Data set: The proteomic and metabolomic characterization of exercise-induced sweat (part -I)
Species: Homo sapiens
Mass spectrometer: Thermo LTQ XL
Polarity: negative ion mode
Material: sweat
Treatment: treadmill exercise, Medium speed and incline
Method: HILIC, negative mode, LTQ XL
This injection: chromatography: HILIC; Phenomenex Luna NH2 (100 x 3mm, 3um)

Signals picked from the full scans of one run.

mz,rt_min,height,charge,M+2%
118.051,8.59,3.1e4,-,-
109.041,8.63,2.7e4,-,-
128.036,8.63,2.4e4,-,-
109.041,8.68,3.3e4,-,-
118.051,8.69,3.4e4,-,-
186.809,8.70,2.9e4,-,-
109.041,8.72,2.4e4,-,-
158.979,8.74,2.2e4,-,-
128.036,8.80,3.3e4,-,-
186.806,8.86,2.8e4,-,-
186.819,8.91,2.7e4,-,-
135.031,8.96,3.6e4,-,-
128.036,8.98,3.1e4,-,-
109.041,8.98,3.0e4,-,-
166.015,8.99,2.3e4,-,-
137.010,9.06,2.4e4,-,-
136.052,9.07,2.4e4,-,-
186.803,9.09,3.4e4,-,-
128.036,9.14,2.4e4,-,-
128.036,9.26,2.2e4,-,-
186.810,9.27,2.4e4,-,-
107.025,9.29,2.5e4,-,-
135.030,9.29,3.2e4,-,-
109.041,9.29,3.0e4,-,-
136.052,9.29,2.8e4,-,-
166.015,9.30,2.6e4,-,-
129.056,9.31,3.7e4,-,-
128.036,9.36,2.3e4,-,-
136.052,9.38,2.7e4,-,-
118.052,9.39,3.3e4,-,-
109.041,9.53,3.2e4,-,-
128.036,9.53,3.3e4,-,-
100.961,9.53,2.3e4,-,-
136.052,9.55,2.6e4,-,-
135.031,9.63,2.9e4,-,-
109.041,9.65,2.6e4,-,-
128.036,9.65,2.5e4,-,-
128.036,9.73,2.2e4,-,-
186.801,9.74,2.9e4,-,-
186.806,9.76,2.5e4,-,-
118.052,9.78,2.6e4,-,-
135.030,9.79,4.0e4,-,-
136.052,9.81,2.7e4,-,-
107.045,9.82,2.3e4,-,-
118.051,9.86,2.5e4,-,-
107.025,9.87,2.3e4,-,-
134.037,9.88,2.3e4,-,-
128.036,9.93,2.9e4,-,-
118.052,9.95,3.1e4,-,-
107.045,10.00,3.2e4,-,-
134.037,10.00,2.6e4,-,-
107.026,10.01,3.6e4,-,-
186.806,10.02,2.3e4,-,-
128.036,10.02,2.4e4,-,-
136.052,10.05,3.7e4,-,-
135.031,10.07,2.6e4,-,-
118.051,10.14,2.9e4,-,-
107.026,10.17,3.0e4,-,-
135.030,10.21,3.3e4,-,-
128.036,10.22,2.8e4,-,-
166.016,10.26,2.5e4,-,-
186.808,10.29,2.2e4,-,-
135.031,10.30,2.9e4,-,-
107.025,10.34,3.1e4,-,-
128.036,10.35,3.1e4,-,-
118.051,10.35,3.5e4,-,-
134.036,10.35,2.8e4,-,-
135.031,10.41,2.4e4,-,-
186.806,10.42,2.3e4,-,-
166.015,10.42,2.3e4,-,-
107.045,10.45,2.7e4,-,-
118.051,10.45,2.5e4,-,-
186.809,10.49,2.3e4,-,-
186.785,10.49,2.6e4,-,-
134.037,10.49,2.8e4,-,-
128.036,10.53,2.2e4,-,-
145.052,10.54,2.2e4,-,-
107.026,10.59,4.7e4,-,-
134.036,10.62,2.6e4,-,-
114.020,10.62,2.4e4,-,-
122.037,10.62,2.5e4,-,-
135.030,10.64,2.6e4,-,-
242.944,10.65,2.4e4,-,-
186.794,10.66,2.5e4,-,-
304.915,10.67,1.2e5,-,-
146.962,10.67,8.5e4,-,-
176.959,10.69,3.2e4,-,-
130.967,10.70,4.6e4,-,-
174.957,10.71,2.0e6,1,-
178.950,10.71,4.8e4,-,-
134.037,10.73,3.7e4,-,-
242.945,10.76,3.2e4,-,-
106.042,10.78,7.3e5,-,-
137.010,10.78,2.2e4,-,-
145.053,10.78,2.2e4,-,-
135.031,10.84,2.2e4,-,-
170.834,10.85,2.9e4,-,-
114.020,10.85,2.9e4,-,-
145.053,10.85,2.3e4,-,-
122.037,10.88,2.2e4,-,-
